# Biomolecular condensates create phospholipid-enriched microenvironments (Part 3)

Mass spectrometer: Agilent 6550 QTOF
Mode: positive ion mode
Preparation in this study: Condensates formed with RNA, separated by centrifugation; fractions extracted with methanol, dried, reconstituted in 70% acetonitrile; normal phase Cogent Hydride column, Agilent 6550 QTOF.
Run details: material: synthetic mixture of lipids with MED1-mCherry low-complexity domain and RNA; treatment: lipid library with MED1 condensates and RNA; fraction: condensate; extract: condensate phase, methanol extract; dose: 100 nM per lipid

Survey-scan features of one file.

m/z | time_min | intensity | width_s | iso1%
239.199 | 1.95 | 1.3e4 | 33 | -
199.096 | 1.95 | 1.3e4 | 28 | -
288.208 | 1.95 | 1.3e4 | 8 | -
268.067 | 1.95 | 1.3e4 | 8 | -
195.102 | 1.95 | 1.2e4 | 14 | -
137.095 | 1.95 | 1.1e4 | 30 | -
360.273 | 1.95 | 1.1e4 | 26 | -
235.170 | 1.95 | 1.0e4 | 35 | -
922.010 | 1.95 | 9.8e3 | 30 | -
367.319 | 1.95 | 9.7e3 | 33 | -
269.139 | 1.95 | 9.7e3 | 17 | -
439.377 | 1.95 | 8.7e3 | 14 | -
269.211 | 1.96 | 3.8e4 | 70 | 27
241.215 | 1.96 | 3.7e4 | 21 | -
269.247 | 1.96 | 3.7e4 | 27 | 28
353.233 | 1.96 | 3.6e4 | 34 | -
255.231 | 1.96 | 3.6e4 | 25 | -
297.242 | 1.96 | 3.1e4 | 39 | -
313.273 | 1.96 | 3.1e4 | 62 | -
283.263 | 1.96 | 3.0e4 | 33 | -
283.226 | 1.96 | 2.9e4 | 34 | 32
297.278 | 1.96 | 2.9e4 | 34 | -
272.222 | 1.96 | 2.8e4 | 22 | -
213.183 | 1.96 | 2.6e4 | 34 | -
271.191 | 1.96 | 2.5e4 | 32 | -
257.176 | 1.96 | 2.3e4 | 32 | -
342.226 | 1.96 | 2.2e4 | 33 | -
355.321 | 1.96 | 2.1e4 | 50 | -
323.186 | 1.96 | 2.0e4 | 32 | -
211.132 | 1.96 | 1.8e4 | 30 | -
246.171 | 1.96 | 1.8e4 | 31 | -
203.105 | 1.96 | 1.8e4 | 20 | -
341.270 | 1.96 | 1.6e4 | 43 | -
332.185 | 1.96 | 1.5e4 | 6 | -
253.179 | 1.96 | 1.4e4 | 29 | -
300.256 | 1.96 | 1.4e4 | 43 | -
215.127 | 1.96 | 1.4e4 | 27 | -
256.263 | 1.96 | 1.4e4 | 16 | -
227.128 | 1.96 | 1.3e4 | 29 | -
261.242 | 1.96 | 1.3e4 | 8 | -
328.287 | 1.96 | 1.3e4 | 29 | -
289.248 | 1.96 | 1.3e4 | 28 | -
256.229 | 1.96 | 1.3e4 | 22 | -
249.221 | 1.96 | 1.3e4 | 21 | -
259.195 | 1.96 | 1.2e4 | 11 | -
197.153 | 1.96 | 1.2e4 | 37 | -
335.230 | 1.96 | 1.2e4 | 31 | -
300.220 | 1.96 | 1.1e4 | 10 | -
242.215 | 1.96 | 1.1e4 | 13 | -
388.305 | 1.96 | 1.0e4 | 28 | -
298.201 | 1.96 | 1.0e4 | 29 | -
202.143 | 1.96 | 1.0e4 | 11 | -
427.377 | 1.96 | 1.0e4 | 38 | -
163.146 | 1.96 | 1.0e4 | 9 | -
355.256 | 1.96 | 9.6e3 | 15 | -
258.173 | 1.96 | 9.4e3 | 26 | -
215.168 | 1.96 | 9.1e3 | 5 | -
411.383 | 1.96 | 9.1e3 | 7 | -
296.201 | 1.96 | 8.9e3 | 7 | -
317.284 | 1.96 | 8.8e3 | 5 | -
774.592 | 1.98 | 4.1e4 | 34 | 31
227.199 | 1.98 | 3.9e4 | 8 | -
165.054 | 1.98 | 3.8e4 | 32 | -
241.183 | 1.98 | 3.4e4 | 28 | -
255.194 | 1.98 | 3.4e4 | 34 | -
173.082 | 1.98 | 3.3e4 | 19 | -
371.314 | 1.98 | 3.3e4 | 40 | -
391.284 | 1.98 | 3.2e4 | 35 | 33
307.299 | 1.98 | 3.0e4 | 15 | -
207.065 | 1.98 | 2.8e4 | 34 | -
279.160 | 1.98 | 2.5e4 | 15 | -
213.149 | 1.98 | 2.4e4 | 34 | -
313.159 | 1.98 | 2.4e4 | 14 | -
291.263 | 1.98 | 2.3e4 | 34 | -
327.289 | 1.98 | 2.3e4 | 39 | -
285.207 | 1.98 | 2.2e4 | 42 | -
370.259 | 1.98 | 1.9e4 | 49 | -
229.143 | 1.98 | 1.9e4 | 34 | -
223.168 | 1.98 | 1.8e4 | 24 | -
183.101 | 1.98 | 1.7e4 | 24 | -
181.122 | 1.98 | 1.6e4 | 27 | -
167.106 | 1.98 | 1.6e4 | 27 | -
267.159 | 1.98 | 1.6e4 | 27 | -
267.229 | 1.98 | 1.6e4 | 36 | -
210.116 | 1.98 | 1.6e4 | 45 | -
278.180 | 1.98 | 1.6e4 | 36 | -
314.272 | 1.98 | 1.6e4 | 46 | -
256.192 | 1.98 | 1.5e4 | 31 | -
243.196 | 1.98 | 1.5e4 | 27 | -
279.230 | 1.98 | 1.5e4 | 38 | -
169.086 | 1.98 | 1.4e4 | 26 | -
155.070 | 1.98 | 1.4e4 | 17 | -
330.259 | 1.98 | 1.4e4 | 14 | -
275.163 | 1.98 | 1.4e4 | 25 | -
265.252 | 1.98 | 1.3e4 | 18 | -
186.076 | 1.98 | 1.3e4 | 19 | -
363.361 | 1.98 | 1.3e4 | 21 | -
327.078 | 1.98 | 1.3e4 | 9 | -
383.352 | 1.98 | 1.3e4 | 39 | -
219.104 | 1.98 | 1.3e4 | 27 | -
185.117 | 1.98 | 1.2e4 | 28 | -
254.141 | 1.98 | 1.2e4 | 27 | -
346.259 | 1.98 | 1.2e4 | 33 | -
252.240 | 1.98 | 1.2e4 | 30 | -
295.262 | 1.98 | 1.2e4 | 37 | -
322.295 | 1.98 | 1.2e4 | 32 | -
220.143 | 1.98 | 1.2e4 | 24 | -
165.090 | 1.98 | 1.2e4 | 42 | -
356.318 | 1.98 | 1.2e4 | 36 | -
369.301 | 1.98 | 1.2e4 | 37 | -
302.197 | 1.98 | 1.1e4 | 28 | -
249.110 | 1.98 | 1.1e4 | 7 | -
157.087 | 1.98 | 1.1e4 | 15 | -
283.189 | 1.98 | 1.1e4 | 31 | -
223.131 | 1.98 | 1.0e4 | 12 | -
303.269 | 1.98 | 1.0e4 | 6 | -
583.414 | 1.98 | 1.0e4 | 33 | -
201.111 | 1.98 | 9.7e3 | 7 | -
279.268 | 1.98 | 9.4e3 | 5 | -
363.253 | 1.98 | 8.0e3 | 5 | -
311.256 | 2.00 | 2.8e4 | 34 | -
285.243 | 2.00 | 2.7e4 | 32 | -
273.172 | 2.00 | 2.7e4 | 23 | -
313.237 | 2.00 | 2.4e4 | 23 | -
258.208 | 2.00 | 2.3e4 | 25 | -
311.295 | 2.00 | 2.2e4 | 24 | -
325.273 | 2.00 | 2.2e4 | 50 | -
266.175 | 2.00 | 2.1e4 | 11 | -
243.159 | 2.00 | 2.1e4 | 29 | -
299.223 | 2.00 | 2.0e4 | 38 | -
327.254 | 2.00 | 1.9e4 | 32 | -
236.127 | 2.00 | 1.9e4 | 50 | -
329.269 | 2.00 | 1.8e4 | 27 | -
416.215 | 2.00 | 1.8e4 | 34 | -
217.107 | 2.00 | 1.8e4 | 20 | -
349.346 | 2.00 | 1.8e4 | 46 | -
199.133 | 2.00 | 1.7e4 | 30 | -
121.051 | 2.00 | 1.5e4 | 33 | -
372.315 | 2.00 | 1.5e4 | 45 | -
274.198 | 2.00 | 1.4e4 | 7 | -
249.185 | 2.00 | 1.4e4 | 37 | -
302.239 | 2.00 | 1.4e4 | 29 | -
265.214 | 2.00 | 1.3e4 | 30 | -
231.176 | 2.00 | 1.2e4 | 19 | -
241.145 | 2.00 | 1.2e4 | 12 | -
374.290 | 2.00 | 1.1e4 | 38 | -
332.243 | 2.00 | 1.1e4 | 29 | -
309.279 | 2.00 | 1.1e4 | 38 | -
191.106 | 2.00 | 1.1e4 | 7 | -
358.296 | 2.00 | 1.1e4 | 38 | -
185.154 | 2.00 | 9.3e3 | 30 | -
216.124 | 2.00 | 9.2e3 | 7 | -
163.132 | 2.00 | 9.0e3 | 7 | -
123.044 | 2.00 | 8.9e3 | 25 | -
572.453 | 2.00 | 8.4e3 | 7 | -
354.229 | 2.01 | 4.3e4 | 62 | 27
312.211 | 2.01 | 3.2e4 | 46 | -
149.059 | 2.01 | 2.3e4 | 23 | -
267.195 | 2.01 | 2.1e4 | 34 | -
355.286 | 2.01 | 1.7e4 | 39 | -
307.201 | 2.01 | 1.7e4 | 30 | -
369.336 | 2.01 | 1.5e4 | 39 | -
354.285 | 2.01 | 1.4e4 | 42 | -
255.125 | 2.01 | 1.3e4 | 26 | -
225.184 | 2.01 | 1.3e4 | 42 | -
473.265 | 2.01 | 1.3e4 | 31 | -
357.295 | 2.01 | 1.3e4 | 38 | -
197.117 | 2.01 | 1.3e4 | 29 | -
193.122 | 2.01 | 1.1e4 | 27 | -
243.123 | 2.01 | 1.1e4 | 40 | -
252.158 | 2.01 | 1.0e4 | 9 | -
204.122 | 2.01 | 8.8e3 | 6 | -
328.253 | 2.01 | 7.9e3 | 5 | -
312.190 | 2.03 | 3.9e4 | 48 | -
89.034 | 2.03 | 2.8e4 | 57 | -
260.183 | 2.03 | 2.7e4 | 20 | -
301.140 | 2.03 | 2.4e4 | 14 | -
239.158 | 2.03 | 2.2e4 | 27 | -
339.289 | 2.03 | 2.0e4 | 25 | -
109.100 | 2.03 | 1.4e4 | 31 | -
353.305 | 2.03 | 1.4e4 | 35 | -
238.179 | 2.03 | 1.4e4 | 26 | -
342.304 | 2.03 | 1.3e4 | 43 | -
453.371 | 2.03 | 1.2e4 | 15 | -
385.328 | 2.03 | 1.2e4 | 35 | -
353.340 | 2.03 | 1.2e4 | 35 | -
359.254 | 2.03 | 1.2e4 | 12 | -
318.227 | 2.03 | 1.1e4 | 31 | -
706.452 | 2.03 | 1.1e4 | 29 | -
186.112 | 2.03 | 9.6e3 | 13 | -
383.318 | 2.03 | 9.4e3 | 28 | -
269.175 | 2.03 | 9.4e3 | 12 | -
184.169 | 2.03 | 8.9e3 | 21 | -
413.359 | 2.03 | 8.6e3 | 10 | -
227.181 | 2.04 | 5.2e4 | 19 | -
276.195 | 2.04 | 4.3e4 | 54 | -
245.193 | 2.04 | 4.0e4 | 31 | -
341.304 | 2.04 | 2.5e4 | 55 | -
172.097 | 2.04 | 2.5e4 | 59 | -
309.171 | 2.04 | 2.0e4 | 48 | -
341.197 | 2.04 | 1.7e4 | 49 | -
325.309 | 2.04 | 1.5e4 | 44 | -
214.122 | 2.04 | 1.3e4 | 7 | -
181.159 | 2.04 | 1.0e4 | 17 | -
414.286 | 2.04 | 1.0e4 | 38 | -
367.359 | 2.04 | 9.8e3 | 35 | -
213.113 | 2.04 | 9.7e3 | 10 | -
399.343 | 2.04 | 9.6e3 | 30 | -
125.069 | 2.04 | 9.2e3 | 10 | -
297.206 | 2.04 | 9.1e3 | 16 | -
411.373 | 2.04 | 8.9e3 | 9 | -
656.530 | 2.04 | 8.9e3 | 9 | -
323.295 | 2.04 | 8.3e3 | 34 | -
676.469 | 2.04 | 7.7e3 | 24 | -
254.052 | 2.06 | 5.3e4 | 19 | -
289.140 | 2.06 | 3.7e4 | 19 | -
148.060 | 2.06 | 3.3e4 | 13 | -
536.416 | 2.06 | 1.9e4 | 21 | -
89.070 | 2.06 | 1.4e4 | 30 | -
285.134 | 2.06 | 1.2e4 | 27 | -
274.201 | 2.06 | 1.2e4 | 13 | -
281.210 | 2.06 | 1.2e4 | 12 | -
191.098 | 2.06 | 1.0e4 | 8 | -
250.130 | 2.08 | 1.6e4 | 24 | -
585.431 | 2.08 | 1.5e4 | 43 | -
569.437 | 2.08 | 1.0e4 | 27 | -
298.243 | 2.08 | 9.5e3 | 10 | -
672.532 | 2.08 | 8.4e3 | 16 | -
307.262 | 2.08 | 8.1e3 | 19 | -
262.104 | 2.08 | 7.8e3 | 8 | -
832.635 | 2.09 | 2.6e4 | 18 | 52
367.991 | 2.09 | 1.6e4 | 37 | -
114.091 | 2.09 | 1.3e4 | 18 | -
397.368 | 2.09 | 1.0e4 | 21 | -
395.388 | 2.09 | 8.4e3 | 29 | -
327.207 | 2.09 | 8.2e3 | 9 | -
218.102 | 2.11 | 3.3e4 | 17 | -
308.282 | 2.11 | 1.2e4 | 20 | -
810.559 | 2.13 | 2.2e4 | 16 | 41
934.641 | 2.13 | 1.6e4 | 48 | 65
732.546 | 2.14 | 1.6e4 | 18 | -
287.125 | 2.14 | 1.3e4 | 11 | -
273.209 | 2.14 | 9.6e3 | 24 | -
166.096 | 2.14 | 8.7e3 | 4 | -
411.384 | 2.14 | 8.2e3 | 17 | -
327.078 | 2.14 | 7.8e3 | 5 | -
439.415 | 2.14 | 7.4e3 | 21 | -
729.592 | 2.16 | 1.3e4 | 20 | -
604.471 | 2.16 | 9.9e3 | 26 | -
202.107 | 2.16 | 9.7e3 | 13 | -
346.010 | 2.18 | 2.4e4 | 45 | -
113.035 | 2.18 | 8.4e3 | 7 | -
309.239 | 2.18 | 7.6e3 | 6 | -
904.693 | 2.19 | 4.6e4 | 18 | 55
213.114 | 2.19 | 7.5e3 | 12 | -
155.079 | 2.19 | 7.1e3 | 4 | -
176.091 | 2.21 | 1.6e4 | 18 | -
305.264 | 2.21 | 1.1e4 | 6 | -
680.484 | 2.21 | 8.4e3 | 16 | -
440.445 | 2.21 | 7.8e3 | 17 | -
241.144 | 2.21 | 7.2e3 | 16 | -
168.101 | 2.23 | 5.3e4 | 7 | -
328.212 | 2.23 | 1.7e4 | 50 | -
488.409 | 2.23 | 1.7e4 | 10 | -
660.511 | 2.23 | 1.2e4 | 23 | -
580.442 | 2.23 | 1.1e4 | 21 | -
269.976 | 2.23 | 9.4e3 | 19 | -
614.572 | 2.23 | 6.8e3 | 15 | -
158.082 | 2.24 | 2.1e4 | 16 | -
461.363 | 2.24 | 1.3e4 | 22 | -
230.117 | 2.24 | 7.8e3 | 8 | -
174.076 | 2.24 | 7.7e3 | 11 | -
156.954 | 2.24 | 7.6e3 | 10 | -
572.440 | 2.24 | 7.1e3 | 11 | -
306.204 | 2.24 | 6.5e3 | 14 | -
231.174 | 2.26 | 1.1e4 | 12 | -
329.233 | 2.26 | 7.5e3 | 10 | -
524.537 | 2.26 | 6.7e3 | 10 | -
155.106 | 2.26 | 6.6e3 | 9 | -
111.053 | 2.28 | 1.7e4 | 21 | -
35.059 | 2.28 | 1.1e4 | 15 | -
221.174 | 2.28 | 1.0e4 | 23 | -
257.211 | 2.28 | 1.0e4 | 14 | -
369.254 | 2.28 | 9.6e3 | 36 | -
252.124 | 2.28 | 8.4e3 | 26 | -
645.498 | 2.28 | 7.6e3 | 12 | -
230.141 | 2.28 | 7.2e3 | 10 | -
413.360 | 2.28 | 7.0e3 | 11 | -
205.084 | 2.28 | 6.9e3 | 18 | -
355.255 | 2.28 | 6.6e3 | 6 | -
425.390 | 2.28 | 6.1e3 | 6 | -
392.287 | 2.28 | 5.8e3 | 9 | -
791.592 | 2.29 | 2.8e4 | 17 | -
313.983 | 2.29 | 1.6e4 | 13 | -
223.168 | 2.29 | 1.2e4 | 19 | -
268.015 | 2.29 | 1.1e4 | 16 | -
295.973 | 2.29 | 7.3e3 | 6 | -
249.220 | 2.31 | 1.0e4 | 5 | -
190.107 | 2.31 | 8.3e3 | 14 | -
261.168 | 2.31 | 6.5e3 | 7 | -
372.348 | 2.33 | 1.5e4 | 10 | -
550.628 | 2.33 | 1.4e4 | 7 | -
141.065 | 2.33 | 1.0e4 | 4 | -
229.144 | 2.33 | 8.6e3 | 7 | -
301.229 | 2.33 | 8.3e3 | 12 | -
352.308 | 2.33 | 7.5e3 | 6 | -
383.258 | 2.33 | 6.6e3 | 6 | -
436.341 | 2.33 | 6.0e3 | 4 | -
222.148 | 2.34 | 2.2e4 | 27 | -
280.142 | 2.34 | 1.1e4 | 10 | -
332.291 | 2.34 | 1.1e4 | 10 | -
344.211 | 2.34 | 6.7e3 | 5 | -
412.414 | 2.34 | 6.1e3 | 9 | -
234.186 | 2.36 | 2.3e4 | 12 | -
458.471 | 2.36 | 1.1e4 | 6 | -
304.300 | 2.38 | 4.8e4 | 16 | 26
318.315 | 2.38 | 3.6e4 | 14 | -
346.346 | 2.38 | 2.0e4 | 14 | -
538.444 | 2.38 | 1.7e4 | 7 | -
374.377 | 2.38 | 1.4e4 | 13 | -
344.324 | 2.38 | 9.0e3 | 11 | -
290.284 | 2.39 | 5.4e4 | 13 | -
122.096 | 2.39 | 2.2e4 | 57 | -
512.505 | 2.39 | 1.7e4 | 5 | -
540.536 | 2.39 | 1.3e4 | 8 | -
402.409 | 2.39 | 9.2e3 | 8 | -
776.573 | 2.39 | 9.1e3 | 9 | -
559.519 | 2.39 | 8.7e3 | 6 | -
318.085 | 2.39 | 8.3e3 | 14 | -
468.475 | 2.39 | 8.1e3 | 16 | -
390.335 | 2.39 | 7.0e3 | 6 | -
519.488 | 2.41 | 3.1e4 | 7 | 40
517.473 | 2.41 | 2.8e4 | 7 | 40
531.489 | 2.41 | 2.4e4 | 7 | 42
480.513 | 2.41 | 2.2e4 | 5 | -
359.315 | 2.41 | 2.0e4 | 32 | -
331.281 | 2.41 | 1.6e4 | 26 | -
547.517 | 2.41 | 1.4e4 | 7 | -
533.504 | 2.41 | 1.3e4 | 7 | -
545.504 | 2.41 | 1.3e4 | 6 | -
508.544 | 2.41 | 1.2e4 | 5 | -
346.310 | 2.41 | 1.1e4 | 10 | -
319.308 | 2.41 | 9.8e3 | 6 | -
704.538 | 2.41 | 9.2e3 | 20 | -
854.584 | 2.41 | 8.8e3 | 8 | -
496.507 | 2.41 | 7.5e3 | 11 | -
204.088 | 2.41 | 6.5e3 | 11 | -
388.393 | 2.42 | 5.0e4 | 7 | 31
503.457 | 2.42 | 4.4e4 | 7 | 34
424.451 | 2.42 | 3.8e4 | 5 | 38
208.135 | 2.42 | 3.1e4 | 16 | -
452.482 | 2.42 | 2.9e4 | 5 | -
505.472 | 2.42 | 2.5e4 | 7 | -
568.457 | 2.42 | 2.1e4 | 5 | -
318.280 | 2.42 | 1.9e4 | 9 | -
260.237 | 2.42 | 1.7e4 | 11 | -
260.183 | 2.42 | 1.3e4 | 5 | -
376.342 | 2.42 | 1.3e4 | 26 | -
302.281 | 2.42 | 9.9e3 | 9 | -
362.307 | 2.42 | 9.7e3 | 7 | -
351.324 | 2.42 | 7.1e3 | 5 | -
320.258 | 2.44 | 1.9e4 | 10 | -
264.233 | 2.44 | 1.8e4 | 11 | -
334.274 | 2.44 | 1.4e4 | 8 | -
223.120 | 2.44 | 1.3e4 | 16 | -
292.265 | 2.44 | 1.3e4 | 12 | -
206.154 | 2.44 | 1.3e4 | 9 | -
306.279 | 2.44 | 1.2e4 | 10 | -
308.290 | 2.44 | 8.6e3 | 5 | -
298.346 | 2.46 | 3.5e4 | 4 | -
298.310 | 2.46 | 2.6e4 | 6 | -
236.201 | 2.46 | 2.5e4 | 7 | -
304.263 | 2.46 | 2.4e4 | 8 | -
306.242 | 2.46 | 2.2e4 | 9 | -
483.376 | 2.46 | 1.7e4 | 16 | -
288.266 | 2.46 | 1.6e4 | 13 | -
274.253 | 2.46 | 1.2e4 | 9 | -
232.205 | 2.46 | 1.2e4 | 9 | -
278.249 | 2.46 | 1.1e4 | 9 | -
354.337 | 2.46 | 9.5e3 | 4 | -
240.148 | 2.46 | 9.5e3 | 10 | -
356.350 | 2.46 | 7.8e3 | 9 | -
245.138 | 2.46 | 7.7e3 | 16 | -
250.144 | 2.48 | 5.3e4 | 6 | -
288.181 | 2.48 | 5.1e4 | 34 | 20
292.226 | 2.48 | 4.7e4 | 7 | -
738.528 | 2.48 | 4.5e4 | 9 | 43
749.533 | 2.48 | 4.1e4 | 12 | 51
521.164 | 2.48 | 3.6e4 | 14 | 31
270.279 | 2.48 | 2.9e4 | 5 | -
290.249 | 2.48 | 2.7e4 | 5 | -
721.503 | 2.48 | 1.8e4 | 11 | -
310.311 | 2.48 | 1.8e4 | 4 | -
797.531 | 2.48 | 1.5e4 | 10 | 55
591.533 | 2.48 | 1.5e4 | 8 | -
752.543 | 2.48 | 1.4e4 | 7 | -
182.067 | 2.48 | 1.3e4 | 6 | -
224.129 | 2.48 | 1.3e4 | 44 | -
761.536 | 2.48 | 1.3e4 | 7 | -
547.473 | 2.48 | 1.2e4 | 9 | -
